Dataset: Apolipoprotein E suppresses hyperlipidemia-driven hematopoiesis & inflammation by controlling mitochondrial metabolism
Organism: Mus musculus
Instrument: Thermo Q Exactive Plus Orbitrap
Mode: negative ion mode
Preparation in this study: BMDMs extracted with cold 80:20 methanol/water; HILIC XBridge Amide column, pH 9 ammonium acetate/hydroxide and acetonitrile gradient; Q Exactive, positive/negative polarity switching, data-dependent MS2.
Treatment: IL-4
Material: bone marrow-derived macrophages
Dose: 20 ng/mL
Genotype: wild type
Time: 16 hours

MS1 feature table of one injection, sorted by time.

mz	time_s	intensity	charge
218.877	298	7.9e4	-
224.804	298	6.0e4	-
132.868	299	9.0e5	-
136.863	299	1.9e5	-
149.995	299	1.9e5	-
153.869	299	1.6e5	-
141.011	299	9.6e4	-
278.001	299	5.7e4	-
115.077	301	1.4e6	-
134.865	301	5.2e5	-
169.834	301	1.9e5	-
167.837	301	1.6e5	-
134.890	301	1.5e5	-
269.136	301	1.3e5	-
227.202	301	1.1e5	-
271.192	301	9.3e4	-
231.063	301	9.1e4	-
236.953	301	8.1e4	-
174.086	301	7.4e4	-
69.010	303	8.6e5	-
119.947	303	3.8e5	-
91.030	303	3.5e5	-
202.153	303	1.1e5	-
356.104	303	7.9e4	-
209.119	303	7.0e4	-
137.918	303	6.9e4	-
168.067	304	9.0e5	1
71.014	304	5.9e5	-
135.921	304	2.2e5	-
127.113	304	1.2e5	-
267.165	304	9.0e4	-
268.050	306	2.0e5	-
121.944	306	1.7e5	-
173.110	306	8.8e4	-
235.954	308	1.9e5	-
204.044	310	7.4e4	-
253.218	310	7.1e4	-
153.092	310	6.1e4	-
133.992	311	8.0e4	-
173.125	311	7.1e4	-
171.110	311	6.7e4	-
200.093	311	6.2e4	-
266.161	313	6.6e5	-
416.023	313	2.8e5	-
267.072	313	1.1e5	-
108.902	313	1.0e5	-
267.748	313	1.0e5	-
213.784	313	9.5e4	-
377.165	313	8.5e4	-
205.087	313	7.8e4	-
269.746	313	7.5e4	-
303.049	315	5.6e5	1
178.816	315	4.9e5	-
176.818	315	3.3e5	-
125.900	315	2.6e5	-
180.813	315	2.1e5	-
255.123	315	1.9e5	-
285.077	315	1.8e5	1
128.010	315	1.6e5	-
117.929	315	1.3e5	-
225.114	315	1.1e5	-
259.732	315	9.2e4	-
171.095	315	7.4e4	-
110.899	315	6.9e4	-
150.056	315	6.4e4	-
333.092	316	6.3e5	1
242.177	316	3.8e5	1
192.049	316	2.7e5	-
163.897	316	2.6e5	-
257.176	316	1.6e5	-
323.008	316	1.3e5	-
269.080	316	1.1e5	-
181.843	316	1.0e5	-
226.761	316	9.1e4	-
257.734	316	8.4e4	-
215.782	316	7.9e4	-
379.180	316	7.5e4	-
363.068	316	6.0e4	-
273.098	316	5.7e4	-
116.929	318	9.5e5	-
178.844	318	9.1e5	-
180.842	318	8.9e5	-
224.763	318	3.0e5	-
211.134	318	8.0e4	-
188.057	318	7.3e4	-
314.728	318	6.5e4	-
135.045	320	9.3e5	1
111.020	320	8.6e5	-
193.087	320	6.2e5	-
209.949	320	4.4e5	-
165.895	320	2.8e5	-
266.079	320	2.6e5	1
166.051	320	2.0e5	-
253.106	320	1.8e5	-
418.043	320	1.4e5	-
266.741	320	1.3e5	-
237.077	320	1.2e5	-
267.983	320	1.1e5	-
269.981	320	1.1e5	-
179.845	320	9.0e4	-
191.072	320	7.1e4	-
309.138	320	6.4e4	-
109.041	320	6.4e4	-
244.127	320	6.0e4	-
321.010	321	1.1e5	-
140.072	321	8.0e4	-
269.107	321	7.8e4	-
140.843	321	6.9e4	-
290.063	321	6.6e4	-
224.033	321	5.8e4	-
220.767	325	1.7e5	-
269.140	325	1.0e5	-
885.558	325	7.8e4	-
244.164	325	6.0e4	-
255.064	325	5.8e4	-
222.765	327	3.8e5	-
245.176	327	2.2e5	-
268.740	327	1.1e5	-
239.090	327	9.0e4	-
277.060	327	7.6e4	-
273.207	327	7.2e4	-
99.082	327	6.7e4	-
227.068	327	6.4e4	-
122.000	327	6.1e4	-
252.884	328	2.3e5	-
254.882	328	2.2e5	-
271.155	328	1.0e5	-
121.034	328	7.6e4	-
211.098	330	3.5e5	-
142.088	330	1.5e5	-
137.036	330	6.6e4	-
132.049	332	1.2e5	-
125.900	333	2.8e5	-
169.099	333	1.9e5	-
77.040	333	7.6e4	-
327.091	333	7.1e4	-
236.918	333	6.8e4	-
182.825	333	6.5e4	-
283.119	333	6.3e4	-
199.098	335	9.7e5	1
307.113	335	1.7e5	-
85.005	335	1.5e5	-
145.045	335	1.2e5	-
141.012	335	1.1e5	-
136.878	335	1.1e5	-
137.028	335	6.5e4	-
141.025	335	5.7e4	-
176.905	337	9.5e4	-
174.907	337	9.4e4	-
186.078	337	8.2e4	-
191.108	337	7.7e4	-
228.161	337	7.6e4	-
500.279	337	7.3e4	-
209.046	339	3.8e5	-
135.020	339	2.0e5	-
203.033	339	2.0e5	-
165.056	339	1.5e5	-
138.876	339	1.0e5	-
145.233	340	1.5e5	-
141.192	340	1.3e5	-
121.168	340	9.3e4	-
121.025	340	8.5e4	-
119.171	340	8.2e4	-
265.042	340	6.5e4	-
183.103	342	1.3e6	1
177.056	342	4.3e5	1
133.066	342	3.6e5	-
179.072	342	3.1e5	-
126.905	342	2.7e5	-
308.992	342	2.0e5	-
263.044	342	1.9e5	-
324.952	342	1.2e5	-
259.192	342	1.2e5	-
140.842	342	8.0e4	-
217.018	342	6.6e4	-
72.993	344	9.9e5	-
322.955	344	4.2e5	-
163.040	344	3.0e5	-
243.028	344	2.7e5	-
306.994	344	2.1e5	-
288.064	344	1.5e5	-
286.978	344	1.4e5	-
232.925	344	9.4e4	-
97.041	344	6.1e4	-
320.957	345	3.1e5	-
180.016	345	2.2e5	-
284.980	345	1.4e5	-
119.039	345	6.3e4	-
145.045	347	2.4e5	-
141.011	347	1.4e5	-
216.954	347	1.2e5	-
151.040	347	1.2e5	-
144.868	347	1.0e5	-
244.114	347	7.0e4	-
287.089	347	6.7e4	-
145.060	347	5.9e4	-
261.135	349	8.6e5	1
100.004	349	8.1e5	-
125.900	349	4.0e5	-
213.077	349	3.5e5	-
127.040	349	3.2e5	-
215.129	349	3.2e5	-
167.852	349	3.1e5	-
277.166	349	2.6e5	-
194.013	349	2.4e5	-
141.092	349	2.3e5	-
303.145	349	2.1e5	-
242.117	349	1.8e5	-
171.848	349	1.7e5	-
387.089	349	1.5e5	-
218.952	349	1.3e5	-
60.020	349	1.1e5	-
153.023	349	8.4e4	-
139.077	349	7.9e4	-
123.012	349	7.7e4	-
193.070	349	6.3e4	-
114.936	350	3.6e5	-
145.117	350	1.0e5	-
295.123	350	9.3e4	-
377.219	350	8.6e4	-
145.059	350	8.3e4	-
232.164	350	7.1e4	-
335.208	350	6.6e4	-
209.095	350	6.3e4	-
145.057	352	2.3e5	-
145.056	352	1.9e5	-
119.040	352	8.6e4	-
173.126	354	7.4e4	-
169.850	356	4.8e5	-
231.160	356	4.2e5	-
165.078	356	2.8e5	-
112.986	356	2.5e5	-
92.026	356	2.5e5	-
286.066	356	1.7e5	-
158.995	356	8.0e4	-
156.984	356	6.6e4	-
169.087	357	1.0e6	1
217.145	357	4.5e5	1
125.097	357	1.8e5	-
171.030	357	1.7e5	-
271.096	357	1.1e5	-
145.098	357	9.6e4	-
180.038	357	9.2e4	-
137.001	357	6.6e4	-
215.825	357	6.3e4	-
181.087	357	6.2e4	-
211.827	357	5.9e4	-
393.214	359	2.2e5	1
114.020	359	1.3e5	-
317.161	359	1.3e5	-
230.028	359	9.5e4	-
225.075	359	8.0e4	-
444.053	359	5.8e4	-
314.981	359	5.7e4	-
277.130	361	2.8e5	-
155.083	361	2.5e5	-
128.072	361	2.4e5	-
289.130	361	2.1e5	-
245.103	361	2.0e5	-
296.929	361	1.7e5	-
294.931	361	1.5e5	-
318.986	361	1.1e5	-
269.140	361	8.8e4	-
213.826	361	8.5e4	-
184.986	361	7.3e4	-
267.137	361	6.9e4	-
329.161	361	6.5e4	-
319.141	361	5.7e4	-
161.082	363	1.3e6	-
291.145	363	1.1e6	1
201.077	363	7.4e5	-
231.088	363	4.5e5	1
243.124	363	3.9e5	1
169.012	363	3.2e5	-
125.061	363	3.0e5	-
259.119	363	2.8e5	-
275.150	363	2.0e5	-
140.987	363	1.7e5	-
257.104	363	1.4e5	-
333.193	363	1.3e5	-
183.139	363	1.2e5	-
375.203	363	1.2e5	-
221.067	363	9.4e4	-
320.984	363	9.0e4	-
297.102	363	7.9e4	-
214.145	363	7.1e4	-
361.188	363	6.7e4	-
407.230	363	6.7e4	-
307.140	363	5.8e4	-
175.098	364	6.7e5	1
357.156	364	4.0e5	1
114.936	364	4.0e5	-
247.119	364	1.8e5	-
263.150	364	1.4e5	-
283.086	364	6.7e4	-
289.166	364	6.1e4	-
227.093	366	1.0e6	1
203.057	366	4.0e5	-
319.177	366	2.6e5	-
245.140	366	1.8e5	-
273.098	366	1.0e5	-
347.172	366	8.7e4	-
281.107	366	8.5e4	-
294.020	366	8.2e4	-
102.056	366	8.2e4	-
197.007	366	7.9e4	-
219.124	368	9.3e5	1
217.108	368	8.2e5	1
203.129	368	7.7e5	-
126.056	368	7.3e5	1
173.046	368	5.1e5	-
233.103	368	2.9e5	-
186.086	368	2.7e5	-
141.012	368	1.5e5	-
261.098	368	1.1e5	-
247.083	368	1.0e5	-
351.112	368	9.5e4	-
194.091	368	9.0e4	-
254.968	368	8.2e4	-
331.177	368	7.7e4	-
263.114	368	7.7e4	-
120.017	368	7.6e4	-
123.045	368	6.9e4	-
320.998	368	6.5e4	-
209.082	368	6.0e4	-
87.006	368	6.0e4	-
305.023	368	5.9e4	-
188.101	369	1.9e5	-
141.056	369	1.5e5	-
171.987	369	1.2e5	-
259.083	369	9.4e4	-
247.155	369	8.6e4	-
261.171	369	8.0e4	-
243.010	369	7.6e4	-
219.088	371	2.7e5	-
292.023	371	2.2e5	-
349.188	371	1.8e5	-
177.023	371	1.7e5	-
229.072	371	1.6e5	-
172.098	371	1.6e5	-
144.968	371	1.3e5	-
300.068	371	1.3e5	-
215.057	371	7.6e4	-
217.072	373	6.6e5	1
127.077	373	6.0e5	-
114.056	373	5.7e5	-
113.061	373	3.7e5	-
177.077	373	3.3e5	-
191.093	373	2.7e5	-
275.114	373	2.1e5	-
155.072	373	2.0e5	-
202.109	373	1.8e5	-
293.070	373	1.8e5	-
112.041	373	1.7e5	-
185.046	373	1.7e5	-
99.045	373	1.5e5	-
248.974	373	1.4e5	-
235.119	373	1.3e5	-
259.155	373	9.5e4	-
253.039	373	9.5e4	-
202.081	373	8.2e4	-
197.049	373	7.4e4	-
142.021	375	1.1e6	-
329.047	375	3.2e5	-
238.994	375	2.1e5	-
399.089	375	1.9e5	-
141.022	375	1.4e5	-
124.999	375	1.3e5	-
277.096	375	9.8e4	-
299.151	375	8.1e4	-
141.080	375	7.9e4	-
111.045	375	6.9e4	-
365.183	375	6.1e4	-
119.171	375	6.0e4	-
200.101	375	5.8e4	-
401.086	375	5.8e4	-
109.041	375	5.7e4	-
87.045	376	3.2e5	-
295.086	376	3.1e5	-
153.067	376	1.3e5	-
167.878	376	9.8e4	-
235.974	376	9.5e4	-
124.002	376	9.4e4	-
313.052	376	9.2e4	-
141.025	376	7.9e4	-
140.842	376	7.7e4	-
140.972	376	7.2e4	-
249.098	376	6.2e4	-
148.062	376	5.9e4	-
134.048	378	1.2e6	1
175.062	378	5.8e5	1
215.015	378	5.2e5	-
223.020	378	4.0e5	-
183.067	378	3.3e5	-
335.172	378	3.0e5	-
98.025	378	3.0e5	-
233.140	378	1.9e5	-
151.062	378	1.9e5	-
363.113	378	1.6e5	-
225.044	378	1.6e5	-
